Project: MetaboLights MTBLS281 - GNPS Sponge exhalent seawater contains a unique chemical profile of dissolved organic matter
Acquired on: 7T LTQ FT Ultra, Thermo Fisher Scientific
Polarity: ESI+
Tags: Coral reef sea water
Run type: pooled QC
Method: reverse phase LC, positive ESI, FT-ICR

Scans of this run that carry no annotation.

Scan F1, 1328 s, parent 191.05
95.0685:7 108.9977:18 119.0832:5 121.0423:18 134.0585:16 135.0114:21 147.0906:33 148.1353:16 148.9532:52 150.0114:100 161.0861:12 163.0213:73 173.1465:81 174.0837:32 176.0888:5

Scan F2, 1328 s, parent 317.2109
148.9285:14 149.9946:9 161.1275:6 175.0383:18 176.1332:16 190.0722:6 202.1470:4 230.0584:7 240.2910:6 244.2052:9 254.2038:10 256.1426:4 258.2707:6 272.2217:100 273.1945:7 300.1694:61

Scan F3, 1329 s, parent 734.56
331.0962:22 352.2306:17 383.9332:28 423.1156:18 504.8218:17 531.3679:16 575.4278:37 590.5356:20 592.2917:36 603.2017:19 659.3317:31 662.3900:22 672.4014:48 674.8126:31 689.1546:29 690.0917:42 698.0383:30 716.5491:100

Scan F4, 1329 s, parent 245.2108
143.0173:4 162.9199:4 171.2099:4 174.1709:9 181.1347:14 185.0279:19 187.0285:9 199.0585:99 200.1259:5 201.0829:5 202.1055:4 203.0477:13 204.1296:5 209.1188:4 217.2258:16 227.0829:100 230.1754:5

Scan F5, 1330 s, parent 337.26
154.9958:5 239.1503:5 255.2644:4 273.1502:8 277.1354:14 279.2151:6 291.2560:20 293.1114:7 295.1449:5 301.0818:15 306.9127:5 309.1546:6 319.0822:100 319.9553:19

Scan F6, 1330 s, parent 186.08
124.0050:4 126.0377:16 126.8979:7 138.1376:8 139.9704:5 141.9223:7 144.0322:23 167.9969:100

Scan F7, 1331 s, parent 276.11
145.9792:18 160.0693:6 188.1458:13 190.1236:3 202.1427:57 203.1389:2 216.0641:6 220.0838:57 230.1427:7 231.0708:3 234.1496:6 246.1137:3 248.0537:6 257.0750:3 258.0698:26 258.9718:3 261.0738:7 276.1092:100

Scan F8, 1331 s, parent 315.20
177.1080:5 187.0372:24 213.1255:5 227.1285:6 241.1862:10 245.1447:6 253.3016:5 255.0384:13 256.1266:4 258.9546:11 269.0452:32 271.1105:11 272.0784:5 273.1637:7 279.2120:18 287.1361:8 296.9959:100 298.2180:9

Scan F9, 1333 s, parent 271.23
132.9948:4 159.1045:4 189.0937:4 197.1650:6 210.9720:7 212.0837:4 215.1561:7 217.1349:6 225.2094:7 228.0367:5 229.0864:8 235.1072:47 243.1870:10 253.1122:100 254.0554:8

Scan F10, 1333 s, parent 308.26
130.1126:53 137.0412:4 179.0971:100 197.1499:5 215.2088:4 248.1501:7 254.2285:4 262.2236:4 263.1729:10 264.2449:9 272.2514:12 280.1539:14 281.3222:4 290.1061:75 291.2491:33

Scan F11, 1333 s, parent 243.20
201.0179:5 207.1037:10 215.1200:6 225.0245:100 226.0155:5

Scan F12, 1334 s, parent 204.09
125.9539:53 138.0780:10 143.9374:5 162.0220:4 167.9207:31 185.9836:100

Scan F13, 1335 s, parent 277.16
145.9997:22 146.9527:11 161.1037:14 171.0073:7 188.0609:12 188.9768:17 202.0680:43 203.1045:100 220.0084:49 221.0618:77 231.1919:13 235.2116:41 241.1485:7 245.2768:8 249.2254:10 259.0571:87 260.1386:7 262.1918:27

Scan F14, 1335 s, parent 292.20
219.0671:14 249.1871:61 250.1147:100 274.0861:5

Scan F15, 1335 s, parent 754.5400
391.9969:7 399.4206:4 407.2133:7 458.4781:6 540.5016:5 546.0547:9 571.3071:38 610.3174:4 637.3651:7 638.3843:14 673.1155:6 695.4111:100 698.8295:8 708.4951:8 711.2059:4 736.0470:17 737.1675:8

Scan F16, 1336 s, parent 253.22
151.0489:5 183.1422:5 193.0589:5 197.0413:16 217.1311:13 225.1418:4 235.0831:100 236.1416:9

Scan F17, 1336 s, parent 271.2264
89.9442:100 212.1644:7 228.1537:4 230.2042:6 236.2568:15 254.0700:39

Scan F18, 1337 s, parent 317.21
145.1408:7 148.9223:12 175.1471:11 211.2145:6 229.0499:6 233.0625:7 253.1549:8 257.0337:17 258.1909:8 261.2824:6 271.1518:62 272.0978:8 273.1013:8 275.2574:6 281.2457:12 289.3011:6 299.1497:100 300.1544:16

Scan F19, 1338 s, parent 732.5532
281.7886:10 372.0834:23 377.2370:30 406.2543:27 408.0381:15 425.5002:22 478.4118:15 494.3133:28 496.3754:25 626.3398:35 630.8317:16 633.0046:47 660.2478:46 688.3138:22 695.7408:12 696.5247:11 714.3682:100 715.1866:30

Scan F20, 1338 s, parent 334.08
187.0618:10 212.2567:7 259.1523:8 269.0678:7 270.8590:7 271.9884:13 277.2029:15 287.1693:15 288.1320:24 289.0862:13 290.2375:13 298.1064:15 302.1776:9 305.1241:14 305.9949:10 315.1353:58 316.0947:100 317.0645:31

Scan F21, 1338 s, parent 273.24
89.8656:56 91.0423:12 161.0007:5 188.9838:10 190.1382:6 198.8214:7 213.0792:17 214.0400:7 215.1281:6 217.1487:11 227.1745:15 228.1783:5 229.1766:6 231.0891:16 237.1708:16 245.0741:24 255.0260:100 256.1109:19

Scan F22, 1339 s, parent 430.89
208.8956:24 211.0711:15 237.1092:6 318.8789:52 320.8836:91 358.9551:6 368.0783:10 371.2016:16 372.2673:10 377.4139:9 384.3322:6 385.1238:6 386.2081:11 387.4053:10 395.0571:14 403.1896:6 412.1846:55 413.1272:100

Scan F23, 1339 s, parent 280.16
130.0962:7 149.0446:26 149.9575:13 166.9722:67 167.9678:65 182.1843:6 204.9298:10 206.0830:9 216.9801:6 220.0443:9 234.0481:20 236.0126:7 238.2042:15 245.2268:9 252.2392:7 261.2987:9 262.0281:100 263.0684:18

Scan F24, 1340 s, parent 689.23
374.1862:12 421.0866:9 476.7091:13 537.4492:9 547.0865:10 552.8783:9 574.1570:18 588.1050:8 627.3293:10 628.2996:10 644.5319:29 645.3719:17 648.2375:13 651.7214:8 653.4250:17 657.2387:11 670.3745:29 671.2170:100

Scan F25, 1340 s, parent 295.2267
109.0528:5 149.0504:74 201.1987:6 209.1280:4 231.2534:6 235.1809:6 239.0897:5 241.2060:7 248.9908:12 251.2273:12 253.1356:5 259.1973:29 263.0074:7 267.1022:6 277.0659:100 278.0354:11 283.1292:5

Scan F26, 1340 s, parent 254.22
101.9716:4 152.1845:5 162.0458:5 179.8838:6 194.2075:7 197.9909:7 207.8911:8 209.1971:4 210.0575:5 211.2014:6 212.0863:8 218.1984:13 224.9690:7 226.0127:14 236.0943:100 237.1407:19

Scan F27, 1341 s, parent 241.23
80.9732:5 131.0899:4 138.9896:4 159.1935:7 166.9326:6 180.9387:5 182.9834:6 185.0334:6 195.1299:8 196.1056:5 197.2136:9 199.0097:11 205.0863:11 209.1064:4 211.2565:8 212.9098:7 223.0130:100 224.0216:10

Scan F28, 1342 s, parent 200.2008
70.9536:12 71.9650:10 73.9014:8 87.9752:100 88.9512:41 99.9922:6 100.8761:5 102.0180:58 103.0027:35 116.0143:31 117.0279:31 130.0406:13 131.0517:18 145.1227:19 159.1595:26 159.8827:8 173.0776:12 183.1202:28

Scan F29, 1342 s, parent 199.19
68.9451:6 80.9701:7 83.0144:9 94.9666:8 96.9568:15 98.0876:6 100.0072:7 106.9451:5 113.9518:5 115.1270:6 122.1603:5 139.0514:7 153.0862:9 157.0639:9 157.9704:5 163.0741:16 181.0350:100 182.1270:11

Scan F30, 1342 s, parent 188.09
84.0139:7 123.0552:8 125.9349:46 127.9324:14 129.0399:15 142.9368:4 146.1311:14 147.1195:5 155.8607:5 159.9781:13 161.0783:11 169.9891:100 173.1231:4

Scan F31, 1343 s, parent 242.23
132.0193:5 172.1092:4 183.1048:5 195.9769:7 198.0073:5 198.9415:4 200.0264:9 201.1823:6 206.0796:6 210.0547:4 214.2586:17 224.1407:100 225.1874:6 233.1896:5

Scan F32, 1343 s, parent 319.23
245.0386:10 255.2886:6 259.2576:7 273.1004:19 275.2663:4 277.1549:6 283.1484:12 291.2049:4 301.1506:100 302.2070:5

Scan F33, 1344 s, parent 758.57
317.1993:39 349.1552:21 457.0609:23 460.5044:21 465.3145:27 655.7576:36 676.2548:30 677.9167:31 689.9570:20 696.3401:65 701.4999:41 714.4035:34 715.2230:24 739.9345:40 740.7550:52 741.3486:100 744.0909:100 749.1260:43

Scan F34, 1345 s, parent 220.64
136.1303:10 151.0567:6 161.0624:12 162.1044:9 162.9975:7 164.0547:8 175.2104:29 176.0210:10 177.1261:23 177.9065:18 179.0708:9 188.0804:5 192.0619:39 193.2004:25 202.0506:91 203.0853:100 204.1978:31 205.2388:10

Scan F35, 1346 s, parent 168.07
95.9303:5 98.0630:10 109.0649:9 124.0700:10 124.9669:7 125.9807:100 126.9745:7 137.9718:33 139.9984:18 150.0141:38 150.9807:5

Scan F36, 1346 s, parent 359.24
135.0953:5 231.0088:5 251.1344:5 258.1394:5 291.0733:8 297.0384:5 299.1197:6 300.0259:5 313.2790:7 314.2088:6 315.1315:7 317.0632:5 323.2383:7 327.0408:8 331.2464:5 340.1774:6 341.1071:100 342.1851:14

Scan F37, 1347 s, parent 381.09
235.1967:6 253.0251:5 254.0181:5 256.0425:6 307.1040:11 309.0246:6 319.1875:5 322.1006:4 322.9744:6 335.1599:13 337.1632:6 338.2836:5 338.9581:7 362.3481:6 363.0751:100

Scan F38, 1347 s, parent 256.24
167.0972:4 185.0720:6 196.1906:6 200.1727:5 209.9735:7 214.1755:8 220.1109:22 228.1915:6 229.1258:6 238.1198:100 239.2191:6 241.2999:4

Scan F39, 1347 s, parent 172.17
88.9073:27 89.8854:14 112.0593:13 112.9932:5 115.9698:47 126.0355:10 129.9939:100 130.9148:13 153.9861:45 154.9852:7

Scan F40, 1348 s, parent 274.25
151.0517:6 168.1094:6 172.1798:8 188.1724:8 188.9258:7 214.1465:17 215.2395:21 216.2591:11 224.0789:10 228.0796:19 230.0982:14 232.2218:8 233.0601:13 238.1617:6 246.1484:25 256.0109:100 257.1718:23 259.3120:5

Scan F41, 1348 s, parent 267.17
98.8757:13 154.9439:22 180.9494:4 183.1103:5 197.1911:6 206.9519:5 211.0011:65 221.0235:15 223.0301:6 225.1049:8 231.0783:11 235.0266:15 239.2925:11 246.2849:5 249.0719:100 249.9601:8

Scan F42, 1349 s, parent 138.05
55.9548:5 81.9957:4 95.8827:100 96.9245:52 110.0663:28 119.9335:13 120.9720:15

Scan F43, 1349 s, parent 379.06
235.1166:21 239.0653:6 246.2381:15 250.9795:6 252.0757:41 278.9529:6 291.1750:7 314.0889:6 321.1972:6 333.1128:18 334.1577:13 334.9863:8 342.1601:7 343.1313:27 347.1827:7 351.0344:8 360.1083:28 361.1227:100

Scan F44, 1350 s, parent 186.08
59.9696:4 125.8952:32 126.9750:6 130.0465:12 137.9093:6 139.9743:8 143.9803:28 168.0215:100

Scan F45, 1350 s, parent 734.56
298.2095:18 408.2489:17 440.2268:29 481.3427:20 494.2205:31 505.1877:42 540.4310:36 546.2910:37 550.3630:15 562.1101:14 680.3160:77 690.3961:54 695.0372:15 697.9970:39 699.0815:35 715.9595:76 716.7646:100 734.5653:48

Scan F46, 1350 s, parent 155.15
73.0285:100 95.0895:6 101.0610:6 109.1221:20 112.0313:5 112.9366:20 113.9271:76 137.0972:48 138.1389:14

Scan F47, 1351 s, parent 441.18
241.1205:8 296.1123:8 313.2836:7 315.1468:7 332.8472:11 334.4132:9 349.2491:7 359.1750:15 377.3606:7 378.3315:11 380.4229:8 381.1782:18 395.3669:15 399.1917:12 422.2971:24 423.2150:100 424.1385:20 431.8040:7

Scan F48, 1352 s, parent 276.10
137.9691:7 189.1976:6 198.1729:11 201.0568:7 202.1105:12 206.0555:11 216.1548:19 217.1137:12 219.2710:6 220.1892:12 230.2850:25 231.1956:7 232.0464:17 233.2254:14 248.2263:17 257.1928:7 258.0803:100 259.0764:24

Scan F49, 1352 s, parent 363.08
139.1322:5 217.0997:8 218.1690:8 230.1712:11 235.1240:12 281.0366:5 290.1548:5 291.1321:6 299.0050:10 316.2856:5 317.1071:18 319.0935:9 326.3425:5 343.6951:5 344.2214:38 345.0958:100 345.8853:5 346.4307:7

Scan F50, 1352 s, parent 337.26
175.0897:4 206.8544:7 225.0164:5 251.1656:5 275.1779:6 277.0002:10 291.1306:14 293.1749:5 295.0761:7 300.9864:4 305.3490:9 308.9886:6 319.0818:100 320.1284:11

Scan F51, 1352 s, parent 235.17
127.0440:7 147.1161:6 153.1927:4 161.0927:11 174.9949:15 177.0541:10 178.1516:7 178.9805:56 189.1187:12 190.0318:10 191.0671:9 192.0982:5 193.1137:20 193.8870:6 207.0431:21 216.9703:100 218.0618:9 221.2208:4

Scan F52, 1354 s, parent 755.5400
249.2059:12 348.1759:24 389.3922:23 447.3325:21 492.3003:14 555.5424:19 581.1274:12 638.1207:14 673.2228:33 686.6602:31 696.1609:100 696.8646:20 702.0644:20 710.5305:18 714.0580:29 719.1177:69 736.5299:49 737.0626:81

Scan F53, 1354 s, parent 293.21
215.0928:5 219.2066:19 220.0975:14 233.0842:7 235.0334:5 247.0779:14 257.1304:10 263.2952:5 265.1796:7 266.1895:4 275.0467:100 276.0629:12

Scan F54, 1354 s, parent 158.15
96.9457:5 98.0189:9 99.0211:5 101.9758:100 112.0940:8 115.0919:7 117.0217:6 126.1194:10 130.0024:11 139.8837:36 140.9812:10

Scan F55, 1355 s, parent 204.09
126.0098:63 138.0369:15 144.0599:6 162.0668:6 167.9735:33 176.1500:8 185.9788:100

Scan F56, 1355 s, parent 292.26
164.1117:4 219.1384:100 230.1767:5 246.3074:11 247.2742:7 248.2302:5 250.2059:11 256.0195:5 263.9743:7 274.1319:42 275.0540:17

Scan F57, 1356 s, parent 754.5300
423.9312:5 571.2268:18 586.6680:4 635.2292:6 664.3239:11 695.3445:100 705.8340:14 708.2657:9 723.0980:5 736.2321:12 737.4767:13

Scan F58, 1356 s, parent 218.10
83.9977:6 125.8623:35 138.0897:9 140.0819:7 159.1582:9 167.9621:62 175.0743:9 176.0086:17 176.9766:9 181.9635:11 186.0414:40 188.1078:5 189.0378:20 190.0853:32 199.0768:8 199.9756:100 201.0560:10 203.1276:10

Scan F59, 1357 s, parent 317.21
149.0128:5 215.1692:4 219.1817:6 233.1433:6 257.1135:9 271.1254:37 273.1897:6 275.1709:10 281.3010:10 299.1587:100

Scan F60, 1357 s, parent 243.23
169.0837:4 173.1896:5 183.0860:12 184.0924:4 189.1973:5 197.0130:8 198.1159:4 199.1068:6 200.2104:8 201.0923:5 206.9839:13 215.0638:11 215.9420:4 225.0415:100 225.8777:14

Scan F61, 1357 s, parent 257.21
144.9467:5 156.0262:5 183.0591:5 197.0623:8 197.9829:6 211.1737:9 213.0195:12 213.9249:7 215.1129:11 221.1695:13 224.7766:6 228.9950:15 239.0656:100 240.2007:11

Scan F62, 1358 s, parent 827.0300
443.0804:22 502.2779:11 590.4803:16 618.6366:22 623.5181:18 637.0775:15 654.3918:18 665.3846:18 703.3856:55 710.5441:19 723.6213:15 729.5090:9 747.1172:22 770.6511:10 791.4623:32 808.0220:30 808.8223:100 811.8611:9

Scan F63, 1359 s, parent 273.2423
199.0858:5 213.0550:5 214.0099:9 217.1924:6 227.2109:6 228.1504:5 231.0929:7 237.2561:4 241.1528:6 245.0354:21 255.0120:100 255.9667:14

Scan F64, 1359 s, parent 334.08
233.2154:4 246.1753:8 248.0656:5 272.1437:14 273.1397:9 274.3207:5 287.1353:5 288.0518:15 289.0618:8 290.1163:9 297.2257:6 298.1791:11 301.3018:5 302.0942:7 306.3770:8 307.1992:6 315.1710:26 316.1524:100

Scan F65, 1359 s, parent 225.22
83.0601:4 95.0610:6 111.0304:9 123.0294:6 137.1124:8 151.0542:7 164.9639:12 166.0167:13 179.0107:11 181.1561:13 182.9647:15 188.9825:5 194.9701:5 197.1009:14 207.0685:100 208.0478:10

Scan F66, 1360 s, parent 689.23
295.2808:12 393.4308:13 501.5615:26 560.4841:11 603.0984:17 608.3035:18 622.8840:18 628.0923:56 629.3828:16 630.4099:21 645.0096:30 645.6608:15 647.4921:17 652.8948:37 662.2574:11 670.3032:39 671.0573:100 671.7828:21

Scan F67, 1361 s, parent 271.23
104.8971:20 147.0098:9 161.0936:6 175.2117:5 183.1537:6 189.2085:7 199.1481:8 211.1585:9 214.9696:7 217.1989:16 225.1703:7 226.1077:5 227.0308:5 229.1843:13 235.1348:75 243.1504:11 253.0942:100 254.2159:7

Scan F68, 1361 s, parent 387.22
215.2023:5 257.0975:14 285.2197:15 297.3067:5 313.2359:7 317.1452:4 330.0019:9 331.1569:100 333.2391:6 341.2454:26 343.1900:6 351.1120:9 359.2509:30 363.8523:4 369.1560:88 370.1065:10 378.0836:4

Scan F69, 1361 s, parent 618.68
211.1647:33 306.3587:32 333.3183:41 441.6847:37 463.7411:22 470.8993:27 489.3514:22 527.4848:42 531.3967:26 561.3118:33 573.2690:46 574.2225:39 575.5419:49 582.3477:79 585.9330:20 595.5552:41 600.1167:100 601.3219:73

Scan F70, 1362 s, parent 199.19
81.0230:11 83.0381:30 83.9810:15 95.0376:12 97.0644:14 98.0764:17 100.0163:11 107.9474:20 110.9594:10 139.0916:9 140.0507:9 156.0801:11 156.9498:41 158.0158:13 163.0053:16 171.1646:30 180.9307:100 184.0970:14

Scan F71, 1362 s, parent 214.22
128.0863:4 130.1216:100 158.0811:31 168.1125:11 172.0516:5 172.8849:21 185.9490:8 195.9562:34 197.1923:7

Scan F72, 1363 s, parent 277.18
165.0695:4 171.1462:8 203.1596:5 217.0806:7 218.0288:7 221.0234:37 231.0926:15 232.9377:10 234.0623:8 235.1044:17 241.1550:7 245.0448:6 248.9706:16 259.0459:100 260.1233:15

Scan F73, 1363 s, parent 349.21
220.9749:4 261.0322:4 289.1414:7 295.0486:5 303.1391:6 305.2440:6 313.1936:7 317.2120:6 330.2535:5 331.0616:100 332.0503:19

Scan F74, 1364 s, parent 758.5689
289.8208:53 375.1967:33 420.9656:52 520.1711:66 531.1516:50 577.6197:87 595.5391:39 611.8839:100 647.5728:44 648.6141:29 655.4517:31 690.4026:36 712.8927:39 715.3113:52 720.4550:43 721.9552:29 730.3867:60 740.5322:40
